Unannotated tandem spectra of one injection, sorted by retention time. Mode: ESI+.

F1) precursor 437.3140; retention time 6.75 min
mz=107.087 | i=50
mz=109.107 | i=26
mz=147.120 | i=33
mz=149.131 | i=55
mz=171.119 | i=30
mz=175.150 | i=49
mz=177.165 | i=36
mz=187.151 | i=23
mz=189.168 | i=62
mz=213.158 | i=24
mz=219.178 | i=36
mz=243.215 | i=39
mz=247.170 | i=26
mz=257.190 | i=32
mz=267.219 | i=24
mz=301.226 | i=30
mz=419.336 | i=100
mz=420.340 | i=30

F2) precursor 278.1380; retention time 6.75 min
mz=150.092 | i=32
mz=150.100 | i=12
mz=151.093 | i=3
mz=152.079 | i=3
mz=178.092 | i=5
mz=201.046 | i=100
mz=232.171 | i=9
mz=260.162 | i=6

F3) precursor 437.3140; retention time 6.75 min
mz=107.086 | i=61
mz=109.102 | i=98
mz=123.113 | i=46
mz=133.101 | i=67
mz=135.115 | i=100
mz=147.118 | i=62
mz=149.128 | i=47
mz=175.145 | i=57
mz=187.155 | i=56
mz=189.161 | i=48
mz=219.174 | i=47
mz=227.183 | i=71
mz=239.184 | i=55
mz=241.194 | i=55
mz=247.166 | i=52
mz=273.192 | i=50
mz=419.330 | i=71
mz=420.329 | i=44

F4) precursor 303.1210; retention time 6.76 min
mz=95.083 | i=59
mz=109.983 | i=45
mz=121.099 | i=48
mz=121.104 | i=64
mz=131.091 | i=48
mz=133.067 | i=50
mz=181.058 | i=46
mz=198.129 | i=100
mz=216.091 | i=46
mz=217.107 | i=51
mz=222.152 | i=73
mz=232.135 | i=53
mz=240.149 | i=53
mz=244.226 | i=67
mz=247.118 | i=51
mz=263.163 | i=46
mz=286.181 | i=73
mz=286.218 | i=77

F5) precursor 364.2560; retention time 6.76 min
mz=100.115 | i=100
mz=101.040 | i=13
mz=107.083 | i=22
mz=126.129 | i=11
mz=139.047 | i=13
mz=156.031 | i=18
mz=159.114 | i=16
mz=183.111 | i=23
mz=232.180 | i=12
mz=235.098 | i=12
mz=250.218 | i=65
mz=265.151 | i=16
mz=265.192 | i=25
mz=266.084 | i=12
mz=282.074 | i=26
mz=283.233 | i=12
mz=324.208 | i=17
mz=347.233 | i=17

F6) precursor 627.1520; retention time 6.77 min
mz=121.028 | i=6
mz=135.083 | i=6
mz=207.064 | i=17
mz=229.048 | i=100
mz=230.061 | i=9
mz=265.106 | i=64
mz=265.128 | i=5
mz=271.184 | i=6
mz=287.182 | i=15
mz=309.114 | i=8
mz=358.289 | i=7
mz=363.178 | i=8
mz=389.775 | i=6
mz=413.124 | i=23
mz=413.147 | i=7
mz=570.278 | i=6
mz=589.230 | i=7
mz=609.162 | i=7

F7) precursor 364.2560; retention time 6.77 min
mz=93.068 | i=29
mz=100.113 | i=100
mz=139.040 | i=59
mz=178.056 | i=30
mz=180.177 | i=35
mz=189.081 | i=61
mz=191.109 | i=56
mz=199.101 | i=30
mz=237.133 | i=72
mz=237.170 | i=36
mz=250.217 | i=84
mz=250.233 | i=38
mz=251.140 | i=31
mz=265.144 | i=30
mz=265.181 | i=37
mz=319.211 | i=56
mz=337.069 | i=33
mz=364.259 | i=40

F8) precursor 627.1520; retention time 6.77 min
mz=119.060 | i=6
mz=140.072 | i=6
mz=149.024 | i=14
mz=179.041 | i=17
mz=207.065 | i=23
mz=229.047 | i=100
mz=265.106 | i=46
mz=266.110 | i=10
mz=287.181 | i=10
mz=326.144 | i=7
mz=363.183 | i=6
mz=375.103 | i=6
mz=413.127 | i=16
mz=422.113 | i=7
mz=522.789 | i=13
mz=605.816 | i=10
mz=609.156 | i=13
mz=619.959 | i=6

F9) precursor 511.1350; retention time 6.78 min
mz=149.024 | i=28
mz=207.066 | i=24
mz=247.058 | i=3
mz=265.107 | i=100
mz=266.111 | i=12
mz=287.090 | i=10

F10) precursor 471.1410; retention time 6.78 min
mz=149.024 | i=100
mz=150.028 | i=7
mz=161.061 | i=3
mz=189.057 | i=5
mz=207.065 | i=39
mz=208.069 | i=3
mz=265.109 | i=38
mz=266.112 | i=4

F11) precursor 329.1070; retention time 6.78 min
mz=117.079 | i=9
mz=143.086 | i=9
mz=164.076 | i=10
mz=165.099 | i=9
mz=203.104 | i=14
mz=206.093 | i=9
mz=207.079 | i=9
mz=220.113 | i=10
mz=247.178 | i=18
mz=247.196 | i=17
mz=266.198 | i=11
mz=267.131 | i=11
mz=271.105 | i=24
mz=287.173 | i=11
mz=288.171 | i=100
mz=288.185 | i=56
mz=289.188 | i=49
mz=311.264 | i=15

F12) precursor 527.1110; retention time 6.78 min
mz=149.020 | i=14
mz=165.082 | i=5
mz=173.141 | i=14
mz=207.073 | i=20
mz=249.160 | i=5
mz=265.110 | i=100
mz=266.108 | i=16
mz=268.134 | i=8
mz=276.122 | i=5
mz=334.184 | i=11
mz=353.131 | i=6
mz=365.160 | i=7
mz=423.119 | i=6
mz=450.254 | i=8
mz=469.229 | i=12
mz=481.209 | i=6
mz=506.589 | i=10
mz=517.773 | i=7

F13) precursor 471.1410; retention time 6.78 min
mz=149.024 | i=100
mz=150.027 | i=3
mz=189.053 | i=4
mz=207.066 | i=43
mz=208.070 | i=3
mz=265.107 | i=33
mz=266.109 | i=4

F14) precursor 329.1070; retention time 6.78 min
mz=125.096 | i=11
mz=134.063 | i=14
mz=137.094 | i=22
mz=149.101 | i=12
mz=163.041 | i=11
mz=168.088 | i=15
mz=171.120 | i=15
mz=177.175 | i=11
mz=181.101 | i=13
mz=186.050 | i=22
mz=221.141 | i=22
mz=224.204 | i=11
mz=234.079 | i=12
mz=247.117 | i=26
mz=287.178 | i=30
mz=288.176 | i=100
mz=289.186 | i=47
mz=300.090 | i=13

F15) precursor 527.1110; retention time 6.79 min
mz=83.086 | i=5
mz=109.066 | i=5
mz=133.086 | i=5
mz=149.020 | i=8
mz=149.029 | i=21
mz=168.109 | i=4
mz=207.070 | i=30
mz=217.160 | i=4
mz=265.112 | i=100
mz=266.109 | i=14
mz=344.221 | i=4
mz=352.164 | i=5
mz=360.094 | i=6
mz=392.180 | i=4
mz=429.230 | i=6
mz=443.280 | i=6
mz=479.206 | i=4
mz=509.152 | i=4

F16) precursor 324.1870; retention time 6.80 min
mz=86.096 | i=76
mz=86.102 | i=33
mz=93.072 | i=70
mz=105.070 | i=21
mz=119.086 | i=29
mz=128.105 | i=25
mz=128.111 | i=28
mz=132.102 | i=22
mz=132.111 | i=22
mz=133.101 | i=96
mz=134.105 | i=26
mz=147.119 | i=25
mz=151.107 | i=53
mz=151.115 | i=90
mz=152.118 | i=21
mz=223.180 | i=20
mz=306.262 | i=100
mz=307.267 | i=24

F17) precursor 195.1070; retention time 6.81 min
mz=67.057 | i=26
mz=77.043 | i=22
mz=81.071 | i=30
mz=91.057 | i=58
mz=92.059 | i=19
mz=93.069 | i=42
mz=93.075 | i=17
mz=105.072 | i=24
mz=107.088 | i=100
mz=109.104 | i=40
mz=111.081 | i=73
mz=115.063 | i=19
mz=119.087 | i=75
mz=119.099 | i=22
mz=133.101 | i=31
mz=149.133 | i=36
mz=180.082 | i=49
mz=181.089 | i=34

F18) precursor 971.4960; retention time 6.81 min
mz=141.019 | i=6
mz=159.030 | i=7
mz=177.045 | i=4
mz=317.050 | i=7
mz=335.058 | i=5
mz=353.073 | i=16
mz=421.348 | i=44
mz=422.353 | i=13
mz=439.358 | i=100
mz=440.360 | i=22
mz=597.376 | i=12
mz=597.395 | i=7
mz=615.393 | i=7
mz=633.405 | i=4
mz=809.430 | i=8
mz=810.441 | i=4

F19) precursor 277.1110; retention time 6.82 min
mz=91.052 | i=39
mz=93.071 | i=26
mz=105.075 | i=100
mz=107.094 | i=43
mz=119.088 | i=26
mz=121.105 | i=35
mz=131.089 | i=63
mz=133.108 | i=31
mz=147.118 | i=27
mz=149.134 | i=27
mz=157.098 | i=26
mz=164.078 | i=60
mz=201.044 | i=44
mz=201.054 | i=52
mz=259.212 | i=27
mz=260.189 | i=27
mz=262.153 | i=39
mz=263.163 | i=54

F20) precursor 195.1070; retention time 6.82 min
mz=67.056 | i=46
mz=79.056 | i=30
mz=91.056 | i=35
mz=93.072 | i=31
mz=93.077 | i=25
mz=105.068 | i=34
mz=107.086 | i=41
mz=109.104 | i=41
mz=109.113 | i=27
mz=111.078 | i=41
mz=111.088 | i=27
mz=119.086 | i=100
mz=125.096 | i=32
mz=133.101 | i=54
mz=134.108 | i=27
mz=149.134 | i=50
mz=180.086 | i=53
mz=195.108 | i=39

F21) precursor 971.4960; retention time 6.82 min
mz=141.019 | i=3
mz=159.026 | i=4
mz=177.039 | i=6
mz=317.052 | i=6
mz=353.072 | i=18
mz=421.349 | i=59
mz=422.349 | i=10
mz=439.357 | i=100
mz=440.360 | i=28
mz=440.377 | i=6
mz=597.378 | i=17
mz=598.375 | i=4
mz=615.396 | i=3
mz=616.390 | i=3
mz=809.433 | i=6
mz=810.445 | i=6
mz=971.492 | i=3

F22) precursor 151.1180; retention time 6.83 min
mz=58.071 | i=37
mz=59.076 | i=42
mz=67.053 | i=100
mz=68.994 | i=48
mz=71.086 | i=29
mz=81.074 | i=43
mz=91.053 | i=88
mz=93.069 | i=33
mz=94.079 | i=33
mz=99.018 | i=28
mz=106.072 | i=73
mz=108.101 | i=50
mz=109.110 | i=29
mz=119.084 | i=30
mz=121.102 | i=81
mz=122.969 | i=57
mz=124.966 | i=49
mz=126.049 | i=49

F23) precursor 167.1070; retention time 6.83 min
mz=84.037 | i=19
mz=84.958 | i=80
mz=94.044 | i=15
mz=108.086 | i=20
mz=109.065 | i=15
mz=111.080 | i=15
mz=125.046 | i=15
mz=126.099 | i=15
mz=127.052 | i=100
mz=137.059 | i=19
mz=139.052 | i=43
mz=139.057 | i=92
mz=139.066 | i=15
mz=140.058 | i=21
mz=151.055 | i=19
mz=152.056 | i=34
mz=152.065 | i=82
mz=165.072 | i=16

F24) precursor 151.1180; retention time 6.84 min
mz=59.074 | i=37
mz=68.982 | i=47
mz=68.997 | i=68
mz=69.992 | i=100
mz=77.040 | i=82
mz=81.067 | i=65
mz=82.072 | i=61
mz=91.050 | i=86
mz=95.059 | i=39
mz=107.086 | i=86
mz=108.017 | i=37
mz=108.086 | i=39
mz=109.030 | i=47
mz=109.052 | i=49
mz=121.099 | i=35
mz=123.956 | i=35
mz=125.038 | i=47
mz=126.056 | i=91

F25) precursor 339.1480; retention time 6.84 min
mz=105.044 | i=14
mz=123.044 | i=9
mz=123.051 | i=23
mz=133.064 | i=8
mz=155.991 | i=7
mz=159.079 | i=15
mz=161.061 | i=7
mz=201.125 | i=8
mz=203.027 | i=10
mz=203.106 | i=8
mz=203.114 | i=17
mz=223.107 | i=8
mz=224.108 | i=7
mz=226.140 | i=7
mz=230.048 | i=15
mz=231.025 | i=7
mz=238.220 | i=7
mz=258.041 | i=100

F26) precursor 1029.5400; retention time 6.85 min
mz=405.351 | i=10
mz=423.362 | i=100
mz=424.367 | i=25
mz=527.374 | i=10
mz=528.379 | i=3
mz=581.384 | i=19
mz=582.386 | i=8
mz=599.396 | i=10
mz=600.400 | i=4
mz=691.449 | i=3
mz=883.473 | i=7
mz=884.476 | i=4

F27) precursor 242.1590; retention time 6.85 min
mz=184.113 | i=3
mz=185.121 | i=100
mz=186.124 | i=12
mz=198.130 | i=8
mz=199.133 | i=8
mz=213.151 | i=4

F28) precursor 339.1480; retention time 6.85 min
mz=119.088 | i=7
mz=121.107 | i=12
mz=123.046 | i=18
mz=161.059 | i=6
mz=173.061 | i=8
mz=175.098 | i=8
mz=203.034 | i=8
mz=203.111 | i=5
mz=211.104 | i=5
mz=216.040 | i=6
mz=221.901 | i=5
mz=223.126 | i=7
mz=230.048 | i=11
mz=231.036 | i=24
mz=237.063 | i=7
mz=258.040 | i=100
mz=291.079 | i=10
mz=296.121 | i=6

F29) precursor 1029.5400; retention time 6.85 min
mz=405.352 | i=12
mz=423.362 | i=100
mz=424.366 | i=22
mz=527.374 | i=10
mz=528.377 | i=4
mz=581.384 | i=20
mz=582.388 | i=6
mz=599.396 | i=7
mz=703.409 | i=3
mz=883.469 | i=8

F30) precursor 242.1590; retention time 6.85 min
mz=170.099 | i=4
mz=184.108 | i=5
mz=185.121 | i=100
mz=186.125 | i=9
mz=198.126 | i=4
mz=198.133 | i=5
mz=199.135 | i=7

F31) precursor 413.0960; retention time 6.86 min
mz=149.023 | i=60
mz=150.029 | i=3
mz=189.055 | i=45
mz=190.059 | i=3
mz=207.066 | i=14
mz=297.040 | i=100
mz=298.043 | i=14
mz=355.081 | i=27
mz=356.085 | i=4

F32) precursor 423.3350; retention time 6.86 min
mz=95.084 | i=37
mz=95.089 | i=35
mz=107.086 | i=63
mz=119.085 | i=42
mz=121.103 | i=67
mz=135.116 | i=65
mz=135.124 | i=37
mz=145.101 | i=36
mz=147.116 | i=100
mz=159.119 | i=52
mz=161.133 | i=53
mz=163.154 | i=69
mz=173.130 | i=51
mz=187.150 | i=42
mz=203.178 | i=77
mz=237.099 | i=37
mz=247.064 | i=50
mz=380.147 | i=97

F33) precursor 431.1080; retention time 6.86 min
mz=149.023 | i=100
mz=150.027 | i=5
mz=189.054 | i=16
mz=207.065 | i=92
mz=208.070 | i=7
mz=265.107 | i=23
mz=297.040 | i=35
mz=298.042 | i=4
mz=355.081 | i=12

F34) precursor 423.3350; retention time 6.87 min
mz=95.089 | i=63
mz=107.084 | i=58
mz=109.111 | i=66
mz=123.084 | i=57
mz=131.082 | i=52
mz=133.103 | i=56
mz=149.026 | i=60
mz=149.122 | i=71
mz=163.148 | i=71
mz=199.152 | i=66
mz=201.167 | i=85
mz=203.176 | i=90
mz=215.183 | i=82
mz=269.227 | i=62
mz=380.146 | i=93
mz=383.185 | i=55
mz=405.357 | i=66
mz=406.312 | i=100

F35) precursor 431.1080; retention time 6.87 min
mz=149.023 | i=100
mz=150.027 | i=5
mz=189.055 | i=19
mz=207.065 | i=93
mz=208.069 | i=7
mz=265.107 | i=24
mz=297.039 | i=34
mz=298.042 | i=4
mz=355.081 | i=17

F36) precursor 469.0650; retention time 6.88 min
mz=130.071 | i=40
mz=134.058 | i=40
mz=149.020 | i=73
mz=149.027 | i=45
mz=158.090 | i=41
mz=172.125 | i=55
mz=181.060 | i=42
mz=207.065 | i=100
mz=245.047 | i=77
mz=289.180 | i=41
mz=299.158 | i=43
mz=353.010 | i=75
mz=359.273 | i=39
mz=371.207 | i=39
mz=394.062 | i=68
mz=411.045 | i=39
mz=424.245 | i=47
mz=452.257 | i=89

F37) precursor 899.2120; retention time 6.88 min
mz=352.998 | i=1
mz=411.044 | i=1
mz=453.116 | i=1
mz=469.083 | i=15
mz=470.088 | i=2
mz=470.105 | i=1
mz=675.159 | i=1
mz=881.204 | i=1
mz=899.208 | i=100

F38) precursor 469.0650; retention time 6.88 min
mz=95.087 | i=30
mz=149.023 | i=78
mz=149.032 | i=51
mz=204.980 | i=42
mz=207.067 | i=100
mz=209.068 | i=31
mz=210.049 | i=48
mz=225.121 | i=38
mz=245.039 | i=72
mz=277.210 | i=35
mz=283.241 | i=33
mz=297.040 | i=33
mz=307.175 | i=44
mz=328.177 | i=38
mz=369.235 | i=36
mz=370.220 | i=33
mz=451.227 | i=33
mz=452.323 | i=34

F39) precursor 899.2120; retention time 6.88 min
mz=353.000 | i=1
mz=411.045 | i=1
mz=469.082 | i=18
mz=470.076 | i=1
mz=470.090 | i=2
mz=881.195 | i=1
mz=882.196 | i=1
mz=899.208 | i=100

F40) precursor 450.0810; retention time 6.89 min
mz=149.024 | i=100
mz=150.027 | i=5
mz=189.053 | i=4
mz=204.975 | i=5
mz=207.065 | i=56
mz=208.063 | i=9
mz=208.073 | i=5
mz=265.109 | i=10
mz=297.040 | i=19
mz=352.998 | i=89
mz=353.997 | i=8
mz=354.013 | i=4
mz=355.080 | i=8
mz=356.101 | i=4
mz=393.040 | i=5
mz=395.177 | i=4
mz=411.039 | i=32
mz=413.118 | i=5

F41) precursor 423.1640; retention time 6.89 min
mz=298.106 | i=100
mz=299.112 | i=13

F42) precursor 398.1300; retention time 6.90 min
mz=85.018 | i=6
mz=115.132 | i=8
mz=219.134 | i=5
mz=234.188 | i=7
mz=251.158 | i=7
mz=255.063 | i=7
mz=255.083 | i=9
mz=257.101 | i=7
mz=270.194 | i=6
mz=273.076 | i=9
mz=277.244 | i=8
mz=307.079 | i=11
mz=316.981 | i=6
mz=317.120 | i=8
mz=352.145 | i=15
mz=380.149 | i=100
mz=381.143 | i=12
mz=381.156 | i=22

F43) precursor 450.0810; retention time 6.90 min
mz=121.031 | i=18
mz=149.025 | i=100
mz=149.069 | i=9
mz=167.994 | i=9
mz=189.051 | i=11
mz=204.980 | i=17
mz=207.066 | i=63
mz=207.078 | i=15
mz=245.012 | i=13
mz=248.211 | i=10
mz=265.103 | i=9
mz=297.042 | i=14
mz=352.996 | i=90
mz=353.011 | i=31
mz=354.004 | i=25
mz=355.084 | i=13
mz=368.975 | i=14
mz=411.037 | i=44

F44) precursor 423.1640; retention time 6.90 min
mz=277.113 | i=3
mz=298.104 | i=100
mz=299.111 | i=14

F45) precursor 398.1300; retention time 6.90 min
mz=112.115 | i=9
mz=149.135 | i=7
mz=204.986 | i=7
mz=205.085 | i=7
mz=205.095 | i=18
mz=207.068 | i=10
mz=222.089 | i=7
mz=255.066 | i=17
mz=273.060 | i=8
mz=273.084 | i=8
mz=323.225 | i=8
mz=338.208 | i=13
mz=352.147 | i=13
mz=365.160 | i=8
mz=380.148 | i=100
mz=381.152 | i=31
mz=381.181 | i=7
mz=381.218 | i=8

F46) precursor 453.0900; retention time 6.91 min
mz=149.024 | i=45
mz=171.007 | i=16
mz=189.054 | i=4
mz=207.065 | i=100
mz=208.068 | i=6
mz=229.048 | i=80
mz=230.050 | i=7
mz=265.108 | i=73
mz=266.107 | i=7
mz=395.068 | i=5

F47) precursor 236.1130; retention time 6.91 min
mz=208.109 | i=5
mz=220.112 | i=10
mz=221.120 | i=100
mz=222.124 | i=10

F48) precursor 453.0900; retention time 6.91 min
mz=149.025 | i=44
mz=171.006 | i=19
mz=189.058 | i=3
mz=207.066 | i=100
mz=208.069 | i=7
mz=229.048 | i=74
mz=230.051 | i=7
mz=265.108 | i=61
mz=266.109 | i=5
mz=395.072 | i=13
mz=395.088 | i=5
mz=396.079 | i=4

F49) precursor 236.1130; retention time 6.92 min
mz=208.112 | i=5
mz=220.111 | i=11
mz=221.120 | i=100
mz=222.127 | i=9

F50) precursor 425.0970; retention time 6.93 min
mz=277.105 | i=100
mz=278.110 | i=8
mz=300.123 | i=3

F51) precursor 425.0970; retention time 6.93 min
mz=277.105 | i=100
mz=278.109 | i=11

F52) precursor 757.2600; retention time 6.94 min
mz=327.142 | i=73
mz=327.164 | i=6
mz=328.146 | i=10
mz=453.115 | i=100
mz=454.120 | i=14
mz=757.268 | i=6

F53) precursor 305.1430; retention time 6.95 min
mz=85.047 | i=18
mz=91.054 | i=19
mz=95.086 | i=16
mz=105.031 | i=20
mz=113.036 | i=41
mz=120.117 | i=35
mz=129.023 | i=24
mz=137.085 | i=14
mz=139.010 | i=21
mz=141.029 | i=100
mz=181.185 | i=17
mz=212.112 | i=16
mz=223.059 | i=14
mz=223.080 | i=17
mz=227.160 | i=18
mz=247.133 | i=15
mz=261.171 | i=17
mz=262.188 | i=21

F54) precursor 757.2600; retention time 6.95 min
mz=118.091 | i=6
mz=207.065 | i=5
mz=228.166 | i=4
mz=312.149 | i=7
mz=321.178 | i=6
mz=327.138 | i=71
mz=327.155 | i=22
mz=327.171 | i=8
mz=342.197 | i=6
mz=393.275 | i=4
mz=422.097 | i=5
mz=453.120 | i=100
mz=454.128 | i=27
mz=527.316 | i=5
mz=596.283 | i=5
mz=650.267 | i=8
mz=654.422 | i=5
mz=739.275 | i=6

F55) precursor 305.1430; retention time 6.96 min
mz=107.087 | i=50
mz=109.066 | i=17
mz=111.005 | i=23
mz=113.041 | i=48
mz=133.061 | i=18
mz=141.023 | i=25
mz=141.029 | i=98
mz=141.038 | i=100
mz=155.110 | i=24
mz=177.089 | i=16
mz=190.092 | i=20
mz=193.090 | i=43
mz=209.020 | i=21
mz=213.098 | i=34
mz=276.091 | i=14
mz=287.158 | i=34
mz=287.172 | i=16
mz=288.236 | i=18

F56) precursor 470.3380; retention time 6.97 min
mz=121.099 | i=23
mz=123.083 | i=32
mz=135.119 | i=32
mz=175.151 | i=21
mz=203.182 | i=24
mz=207.067 | i=31
mz=247.175 | i=37
mz=247.189 | i=39
mz=274.152 | i=30
mz=291.134 | i=32
mz=297.034 | i=21
mz=319.230 | i=46
mz=328.250 | i=24
mz=356.286 | i=49
mz=367.267 | i=26
mz=406.253 | i=46
mz=406.264 | i=100
mz=452.355 | i=23

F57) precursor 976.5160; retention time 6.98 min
mz=141.019 | i=28
mz=159.030 | i=29
mz=335.063 | i=27
mz=353.070 | i=41
mz=354.079 | i=26
mz=355.081 | i=34
mz=423.359 | i=33
mz=424.368 | i=79
mz=425.370 | i=47
mz=441.369 | i=23
mz=441.388 | i=23
mz=442.377 | i=100
mz=443.379 | i=53
mz=444.376 | i=26
mz=601.404 | i=29
mz=602.403 | i=25
mz=638.427 | i=24
mz=976.512 | i=30

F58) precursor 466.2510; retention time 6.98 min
mz=152.035 | i=8
mz=170.043 | i=11
mz=318.240 | i=16
mz=318.254 | i=5
mz=319.224 | i=42
mz=319.242 | i=11
mz=320.230 | i=7
mz=336.189 | i=7
mz=337.235 | i=100
mz=338.238 | i=11
mz=448.269 | i=31
mz=449.275 | i=10

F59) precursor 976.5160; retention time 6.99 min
mz=159.031 | i=24
mz=177.038 | i=23
mz=335.060 | i=19
mz=353.071 | i=31
mz=354.067 | i=23
mz=355.077 | i=52
mz=406.355 | i=20
mz=423.365 | i=34
mz=424.354 | i=25
mz=424.370 | i=52
mz=425.360 | i=20
mz=425.375 | i=34
mz=426.373 | i=22
mz=441.379 | i=38
mz=442.378 | i=100
mz=443.382 | i=57
mz=600.401 | i=26
mz=814.468 | i=26

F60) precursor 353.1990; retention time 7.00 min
mz=71.053 | i=35
mz=93.071 | i=35
mz=107.053 | i=38
mz=109.099 | i=37
mz=119.087 | i=25
mz=123.080 | i=26
mz=135.077 | i=47
mz=139.006 | i=39
mz=148.088 | i=37
mz=165.089 | i=100
mz=261.191 | i=35
mz=272.184 | i=33
mz=279.155 | i=29
mz=335.220 | i=78
mz=335.232 | i=50
mz=336.151 | i=29
mz=336.223 | i=58
mz=353.195 | i=65

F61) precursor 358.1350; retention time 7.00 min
mz=95.049 | i=6
mz=159.045 | i=19
mz=159.087 | i=4
mz=161.096 | i=8
mz=187.075 | i=100
mz=188.078 | i=6
mz=205.086 | i=4

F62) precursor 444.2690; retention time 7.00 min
mz=84.043 | i=15
mz=84.050 | i=27
mz=85.051 | i=17
mz=95.087 | i=9
mz=99.083 | i=8
mz=102.054 | i=38
mz=102.060 | i=11
mz=107.081 | i=8
mz=130.050 | i=59
mz=133.103 | i=11
mz=135.121 | i=11
mz=148.061 | i=100
mz=149.065 | i=8
mz=177.047 | i=8
mz=209.155 | i=12
mz=279.230 | i=31
mz=319.080 | i=24
mz=444.268 | i=17

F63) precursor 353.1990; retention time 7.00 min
mz=107.056 | i=32
mz=121.102 | i=21
mz=135.129 | i=19
mz=144.091 | i=18
mz=149.055 | i=17
mz=159.115 | i=25
mz=165.095 | i=24
mz=175.069 | i=17
mz=187.049 | i=20
mz=189.098 | i=22
mz=206.139 | i=30
mz=207.139 | i=22
mz=213.127 | i=29
mz=265.184 | i=23
mz=267.163 | i=18
mz=322.213 | i=19
mz=335.219 | i=100
mz=353.201 | i=30

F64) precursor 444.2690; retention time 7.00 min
mz=81.071 | i=15
mz=84.046 | i=16
mz=93.070 | i=14
mz=95.085 | i=17
mz=109.104 | i=12
mz=130.047 | i=50
mz=130.057 | i=17
mz=148.060 | i=100
mz=264.118 | i=12
mz=279.228 | i=26
mz=283.995 | i=20
mz=319.086 | i=19
mz=362.236 | i=14
mz=362.950 | i=14
mz=379.222 | i=12
mz=383.182 | i=12
mz=427.324 | i=27
mz=428.179 | i=15

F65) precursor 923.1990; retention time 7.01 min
mz=72.079 | i=18
mz=120.081 | i=100
mz=120.090 | i=14
mz=203.101 | i=62
mz=203.109 | i=25
mz=204.104 | i=17
mz=277.084 | i=19
mz=891.615 | i=15
mz=911.891 | i=14
mz=916.135 | i=14
mz=916.379 | i=17
mz=916.628 | i=20

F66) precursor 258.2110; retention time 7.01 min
mz=55.058 | i=9
mz=91.055 | i=8
mz=134.103 | i=8
mz=147.102 | i=10
mz=156.082 | i=7
mz=160.111 | i=8
mz=173.126 | i=8
mz=182.095 | i=6
mz=186.127 | i=22
mz=198.222 | i=100
mz=199.226 | i=13
mz=200.145 | i=8
mz=201.146 | i=10
mz=214.159 | i=16
mz=215.181 | i=8
mz=230.057 | i=7
mz=233.857 | i=7
mz=241.091 | i=8

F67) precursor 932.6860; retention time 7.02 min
mz=120.082 | i=61
mz=143.117 | i=23
mz=889.604 | i=21
mz=896.368 | i=36
mz=900.599 | i=20
mz=901.370 | i=42
mz=901.607 | i=37
mz=907.863 | i=100
mz=908.357 | i=48
mz=908.859 | i=25
mz=916.873 | i=24
mz=925.624 | i=69
mz=925.866 | i=76
mz=925.899 | i=62
mz=926.101 | i=28
mz=926.135 | i=68
mz=926.376 | i=52
mz=928.117 | i=22

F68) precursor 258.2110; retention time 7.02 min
mz=129.072 | i=20
mz=136.932 | i=18
mz=147.105 | i=18
mz=158.099 | i=19
mz=159.120 | i=42
mz=160.112 | i=22
mz=172.117 | i=34
mz=174.065 | i=15
mz=185.095 | i=17
mz=198.219 | i=62
mz=198.229 | i=100
mz=199.231 | i=27
mz=200.148 | i=25
mz=215.164 | i=20
mz=217.153 | i=22
mz=225.054 | i=17
mz=228.178 | i=27
mz=229.198 | i=16

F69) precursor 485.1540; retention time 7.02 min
mz=121.063 | i=46
mz=121.070 | i=45
mz=133.086 | i=67
mz=149.021 | i=60
mz=152.108 | i=72
mz=161.143 | i=41
mz=206.061 | i=42
mz=207.067 | i=97
mz=227.217 | i=45
mz=252.205 | i=42
mz=277.110 | i=61
mz=328.227 | i=48
mz=413.094 | i=41
mz=413.226 | i=44
mz=427.176 | i=100
mz=449.251 | i=41
mz=467.228 | i=43
mz=467.323 | i=100

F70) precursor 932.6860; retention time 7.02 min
mz=120.082 | i=43
mz=835.398 | i=34
mz=864.611 | i=35
mz=871.116 | i=41
mz=896.113 | i=44
mz=901.626 | i=52
mz=907.615 | i=37
mz=907.879 | i=58
mz=908.095 | i=33
mz=908.120 | i=33
mz=916.615 | i=35
mz=925.624 | i=62
mz=925.876 | i=95
mz=925.898 | i=47
mz=926.117 | i=100
mz=926.372 | i=73
mz=929.126 | i=34
mz=929.386 | i=35

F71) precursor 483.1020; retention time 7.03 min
mz=149.058 | i=7
mz=277.105 | i=84
mz=278.109 | i=13
mz=425.121 | i=100
mz=426.126 | i=15

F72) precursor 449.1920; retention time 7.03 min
mz=133.089 | i=6
mz=135.080 | i=26
mz=211.112 | i=3
mz=255.131 | i=4
mz=299.129 | i=100
mz=300.131 | i=12
mz=367.150 | i=5
mz=368.977 | i=3

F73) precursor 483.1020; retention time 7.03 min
mz=149.056 | i=3
mz=149.064 | i=4
mz=277.105 | i=89
mz=278.106 | i=4
mz=278.119 | i=5
mz=425.121 | i=100
mz=426.124 | i=19

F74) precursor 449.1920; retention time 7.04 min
mz=121.103 | i=6
mz=135.081 | i=23
mz=135.093 | i=6
mz=136.081 | i=5
mz=151.121 | i=9
mz=205.100 | i=8
mz=226.154 | i=5
mz=299.129 | i=100
mz=299.155 | i=7
mz=300.129 | i=19
mz=347.180 | i=5
mz=361.228 | i=5
mz=368.146 | i=6
mz=368.186 | i=5
mz=369.827 | i=5
mz=391.258 | i=5
mz=404.262 | i=13
mz=432.269 | i=5

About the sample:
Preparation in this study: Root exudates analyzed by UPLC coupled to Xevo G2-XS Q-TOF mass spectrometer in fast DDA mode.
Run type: pooled QC
Study: CoverCrop RootExudates LCMS/MS DDA
Keywords: cover crops
Accession: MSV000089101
